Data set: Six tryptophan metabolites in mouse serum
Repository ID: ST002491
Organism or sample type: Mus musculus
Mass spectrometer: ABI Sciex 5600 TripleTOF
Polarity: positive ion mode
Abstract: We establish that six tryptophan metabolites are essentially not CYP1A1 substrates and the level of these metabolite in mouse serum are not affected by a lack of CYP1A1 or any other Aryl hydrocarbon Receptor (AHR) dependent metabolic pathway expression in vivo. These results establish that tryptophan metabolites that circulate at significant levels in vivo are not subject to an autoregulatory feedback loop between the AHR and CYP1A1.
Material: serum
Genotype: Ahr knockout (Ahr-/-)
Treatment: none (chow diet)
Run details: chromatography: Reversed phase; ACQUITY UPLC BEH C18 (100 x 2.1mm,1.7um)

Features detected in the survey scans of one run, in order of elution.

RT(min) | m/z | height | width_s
15.02 | 591.3869 | 5.4e3 | 13
15.02 | 809.0861 | 3.4e3 | 23
15.02 | 776.5521 | 2.6e3 | 26
15.02 | 823.6319 | 1.9e3 | 23
15.02 | 825.6106 | 1.5e3 | 65
15.07 | 858.5988 | 3.2e3 | 44
15.07 | 809.0755 | 2.7e3 | 36
15.07 | 909.5050 | 1.9e3 | 16
15.07 | 840.6344 | 1.7e3 | 10
15.11 | 787.6034 | 1.1e6 | 23
15.11 | 784.1005 | 3.3e3 | 47
15.11 | 821.6229 | 2.8e3 | 16
15.11 | 341.1785 | 2.3e3 | 18
15.11 | 805.5757 | 2.0e3 | 16
15.11 | 785.1136 | 1.7e3 | 16
15.11 | 776.6094 | 1.5e3 | 21
15.11 | 897.1130 | 1.5e3 | 21
15.15 | 786.6004 | 7.5e5 | 70
15.15 | 808.5819 | 9.8e4 | 28
15.15 | 812.6151 | 6.8e4 | 70
15.15 | 283.2636 | 5.2e4 | 16
15.15 | 265.2527 | 2.1e4 | 16
15.15 | 789.6104 | 2.0e4 | 73
15.15 | 836.6145 | 1.4e4 | 73
15.15 | 834.5969 | 9.2e3 | 31
15.15 | 380.2100 | 8.2e3 | 23
15.15 | 795.7436 | 4.2e3 | 16
15.15 | 339.1826 | 3.8e3 | 21
15.15 | 660.3076 | 3.2e3 | 73
15.15 | 806.5726 | 1.8e3 | 23
15.15 | 730.5754 | 1.5e3 | 39
15.15 | 771.6091 | 1.5e3 | 16
15.20 | 800.6158 | 9.1e3 | 52
15.20 | 785.6505 | 3.6e3 | 21
15.20 | 747.6105 | 3.2e3 | 18
15.20 | 822.6362 | 2.9e3 | 65
15.20 | 663.4490 | 2.9e3 | 18
15.20 | 839.6278 | 2.7e3 | 23
15.20 | 247.2429 | 2.6e3 | 23
15.20 | 832.5773 | 2.6e3 | 13
15.20 | 755.5788 | 2.2e3 | 13
15.20 | 876.5633 | 1.9e3 | 26
15.20 | 227.1996 | 1.9e3 | 18
15.20 | 908.5180 | 1.8e3 | 23
15.20 | 768.5940 | 1.6e3 | 18
15.20 | 825.6233 | 1.6e3 | 23
15.24 | 784.1146 | 2.9e3 | 23
15.24 | 859.5950 | 2.0e3 | 23
15.24 | 775.5866 | 2.0e3 | 10
15.24 | 769.5952 | 1.4e3 | 28
15.28 | 536.3720 | 1.2e4 | 13
15.28 | 775.6078 | 2.2e3 | 23
15.28 | 779.5673 | 2.1e3 | 21
15.28 | 813.6842 | 1.8e3 | 16
15.28 | 760.5869 | 1.7e3 | 52
15.28 | 822.5972 | 1.7e3 | 18
15.28 | 798.6226 | 1.6e3 | 36
15.28 | 558.3579 | 1.5e3 | 18
15.33 | 423.2504 | 2.6e3 | 21
15.33 | 800.6750 | 1.8e3 | 39
15.37 | 816.5536 | 2.0e3 | 26
15.37 | 594.4489 | 1.8e3 | 18
15.37 | 908.5012 | 1.7e3 | 26
15.37 | 796.7576 | 1.6e3 | 21
15.37 | 786.6983 | 1.5e3 | 16
15.45 | 524.3715 | 3.0e5 | 10
15.45 | 546.3535 | 2.7e4 | 10
15.45 | 786.6776 | 4.8e3 | 18
15.45 | 785.6626 | 2.8e3 | 28
15.45 | 531.0161 | 1.9e3 | 8
15.50 | 820.6209 | 3.6e3 | 16
15.50 | 423.2588 | 2.2e3 | 23
15.50 | 773.6259 | 2.1e3 | 26
15.50 | 828.5636 | 1.5e3 | 23
15.50 | 397.8357 | 1.4e3 | 31
15.54 | 812.6673 | 6.4e3 | 41
15.54 | 758.5657 | 1.7e3 | 28
15.58 | 815.6233 | 2.8e3 | 65
15.58 | 802.6229 | 2.4e3 | 10
15.63 | 747.6030 | 2.3e3 | 23
15.67 | 532.3541 | 2.7e3 | 21
15.67 | 815.0598 | 2.3e3 | 60
15.67 | 797.5890 | 2.2e3 | 10
15.67 | 816.0522 | 1.4e3 | 21
15.71 | 421.7635 | 3.8e3 | 78
15.71 | 422.7626 | 2.8e3 | 26
15.71 | 337.1677 | 2.4e3 | 28
15.71 | 821.6201 | 2.2e3 | 23
15.71 | 777.5588 | 2.2e3 | 28
15.76 | 429.3169 | 2.5e3 | 18
15.76 | 781.5893 | 1.5e3 | 10
15.80 | 482.3239 | 4.8e4 | 10
15.84 | 524.3708 | 1.7e6 | 10
15.84 | 546.3524 | 9.4e4 | 10
15.84 | 552.3304 | 1.8e4 | 10
15.84 | 531.0133 | 9.2e3 | 10
15.84 | 592.6611 | 8.1e3 | 13
15.84 | 290.6493 | 7.5e3 | 10
15.84 | 593.7261 | 5.2e3 | 10
15.84 | 683.4442 | 5.0e3 | 13
15.84 | 311.1624 | 4.8e3 | 13
15.84 | 291.6471 | 4.6e3 | 10
15.84 | 281.6643 | 3.7e3 | 13
15.84 | 563.3247 | 2.0e3 | 8
15.89 | 684.4439 | 4.9e3 | 13
15.89 | 677.4636 | 1.7e3 | 10
15.89 | 824.5609 | 1.5e3 | 18
15.93 | 796.6189 | 6.0e3 | 16
15.93 | 506.3609 | 5.9e3 | 49
15.93 | 774.5989 | 4.0e3 | 80
15.97 | 787.6029 | 3.9e5 | 44
15.97 | 821.6245 | 2.6e3 | 16
15.97 | 600.4044 | 1.6e3 | 21
16.02 | 908.5062 | 2.6e3 | 10
16.02 | 785.6419 | 1.9e3 | 18
16.02 | 814.5590 | 1.8e3 | 47
16.06 | 797.6176 | 3.2e3 | 28
16.06 | 816.0590 | 1.5e3 | 44
16.06 | 809.0873 | 1.5e3 | 28
16.10 | 303.2321 | 9.8e3 | 8
16.15 | 550.3860 | 6.1e4 | 10
16.15 | 572.3667 | 5.7e3 | 10
16.15 | 798.0936 | 2.0e3 | 49
16.23 | 818.5551 | 2.9e3 | 18
16.23 | 800.6680 | 1.9e3 | 67
16.23 | 413.2799 | 1.6e3 | 127
16.27 | 776.5567 | 4.8e3 | 140
16.27 | 813.6776 | 2.3e3 | 57
16.32 | 279.2315 | 2.1e4 | 10
16.32 | 744.5482 | 4.0e3 | 28
16.32 | 821.6222 | 2.1e3 | 111
16.32 | 335.1519 | 2.1e3 | 8
16.32 | 309.2784 | 1.5e3 | 21
16.36 | 552.4012 | 4.6e3 | 16
16.36 | 466.3296 | 4.1e3 | 8
16.36 | 799.6661 | 3.5e3 | 199
16.36 | 508.3760 | 2.0e3 | 10
16.36 | 764.6059 | 1.9e3 | 111
16.40 | 834.6502 | 1.7e3 | 41
16.40 | 798.6248 | 1.6e3 | 31
16.40 | 661.3086 | 1.5e3 | 28
16.45 | 532.3547 | 2.2e3 | 31
16.49 | 510.3906 | 1.2e4 | 8
16.53 | 538.3864 | 4.4e3 | 18
16.58 | 650.4377 | 8.2e3 | 13
16.58 | 355.2840 | 8.2e3 | 10
16.58 | 672.4215 | 3.0e3 | 10
16.62 | 377.2665 | 3.7e3 | 10
16.62 | 337.2737 | 2.1e3 | 10
16.66 | 406.3380 | 2.2e3 | 142
16.66 | 909.5081 | 1.5e3 | 91
16.71 | 744.5518 | 5.0e3 | 176
16.71 | 876.5709 | 2.1e3 | 18
16.71 | 858.5961 | 1.9e3 | 80
16.75 | 811.6661 | 2.0e4 | 140
16.75 | 367.1893 | 8.2e3 | 10
16.75 | 820.6188 | 4.4e3 | 106
16.75 | 822.6185 | 4.1e3 | 26
16.75 | 397.3325 | 3.7e3 | 145
16.75 | 754.5727 | 2.9e3 | 194
16.75 | 229.2163 | 2.5e3 | 10
16.75 | 326.1622 | 2.2e3 | 10
16.75 | 818.5992 | 1.6e3 | 18
16.75 | 531.3847 | 1.4e3 | 18
16.79 | 443.3340 | 6.4e3 | 21
16.79 | 746.6026 | 4.9e3 | 197
16.79 | 779.5758 | 2.9e3 | 179
16.79 | 487.3610 | 2.7e3 | 18
16.79 | 777.5591 | 2.3e3 | 122
16.79 | 603.5324 | 1.5e3 | 54
16.79 | 400.3112 | 1.5e3 | 16
16.84 | 680.4843 | 6.5e3 | 8
16.84 | 341.3044 | 1.5e3 | 18
16.88 | 482.4043 | 1.6e3 | 16
16.88 | 359.3148 | 1.4e3 | 23
16.92 | 538.3857 | 3.4e4 | 10
16.92 | 560.3699 | 3.3e3 | 10
16.92 | 444.3371 | 1.7e3 | 21
16.97 | 399.3079 | 4.5e3 | 21
17.05 | 811.6045 | 4.5e3 | 28
17.05 | 256.2634 | 2.5e3 | 10
17.10 | 329.2477 | 1.2e5 | 10
17.10 | 385.1680 | 6.3e3 | 13
17.10 | 311.2370 | 5.9e3 | 8
17.10 | 387.1635 | 2.6e3 | 8
17.10 | 785.5813 | 1.7e3 | 44
17.10 | 509.2787 | 1.5e3 | 21
17.10 | 768.5835 | 1.5e3 | 41
17.14 | 833.6480 | 3.0e3 | 75
17.14 | 373.2124 | 2.1e3 | 13
17.14 | 822.5971 | 2.1e3 | 34
17.18 | 787.6022 | 3.5e5 | 13
17.18 | 815.6245 | 3.1e3 | 174
17.18 | 769.5911 | 1.6e3 | 132
17.22 | 237.2216 | 7.0e3 | 10
17.22 | 311.1524 | 1.6e3 | 10
17.27 | 338.3416 | 1.5e4 | 26
17.27 | 255.2323 | 1.1e4 | 13
17.27 | 706.4994 | 4.1e3 | 13
17.27 | 352.1774 | 3.1e3 | 10
